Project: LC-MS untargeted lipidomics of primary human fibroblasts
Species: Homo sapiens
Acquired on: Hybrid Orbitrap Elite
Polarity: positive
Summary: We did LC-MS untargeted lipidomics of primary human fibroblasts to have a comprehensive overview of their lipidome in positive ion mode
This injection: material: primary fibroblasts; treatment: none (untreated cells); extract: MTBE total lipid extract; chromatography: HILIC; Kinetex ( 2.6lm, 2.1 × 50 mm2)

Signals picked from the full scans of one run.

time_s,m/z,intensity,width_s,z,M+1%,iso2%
3,582.436,7.4e3,36,-,-,-
3,312.238,4.2e3,7,-,-,-
4,459.351,6.0e3,7,-,-,-
4,281.211,5.2e3,4,-,-,-
4,279.232,5.0e3,5,-,-,-
5,369.125,9.1e3,5,-,-,-
5,540.447,7.0e3,8,-,-,-
5,371.279,6.5e3,9,-,-,-
5,365.269,3.6e3,7,-,-,-
7,450.321,7.2e3,12,-,-,-
7,277.144,5.2e3,4,-,-,-
7,360.238,4.9e3,16,-,-,-
7,1020.990,4.7e3,12,-,-,-
7,458.420,4.3e3,8,-,-,-
7,543.408,3.0e3,5,-,-,-
8,445.335,7.0e3,16,-,-,-
8,372.274,5.9e3,17,-,-,-
8,394.353,4.9e3,3,-,-,-
8,470.420,3.9e3,8,-,-,-
9,325.144,5.5e3,7,-,-,-
9,451.814,7.4e3,6,-,-,-
9,364.306,5.4e3,15,-,-,-
9,907.261,5.3e3,9,-,-,-
9,364.342,5.2e3,7,-,-,-
9,487.346,5.2e3,8,-,-,-
9,864.802,5.0e3,13,-,-,-
9,585.419,4.6e3,5,-,-,-
9,613.554,3.8e3,4,-,-,-
10,838.786,5.6e3,10,-,-,-
10,398.326,4.7e3,13,-,-,-
10,252.050,3.7e3,6,-,-,-
11,782.724,7.4e3,6,-,-,-
11,476.322,6.5e3,10,-,-,-
11,544.420,5.6e3,8,-,-,-
11,835.759,4.8e3,7,-,-,-
12,217.107,1.0e4,5,-,-,-
12,327.253,7.3e3,26,-,-,-
12,325.220,6.3e3,17,-,-,-
12,332.139,6.0e3,12,-,-,-
12,1503.280,4.1e3,5,-,-,-
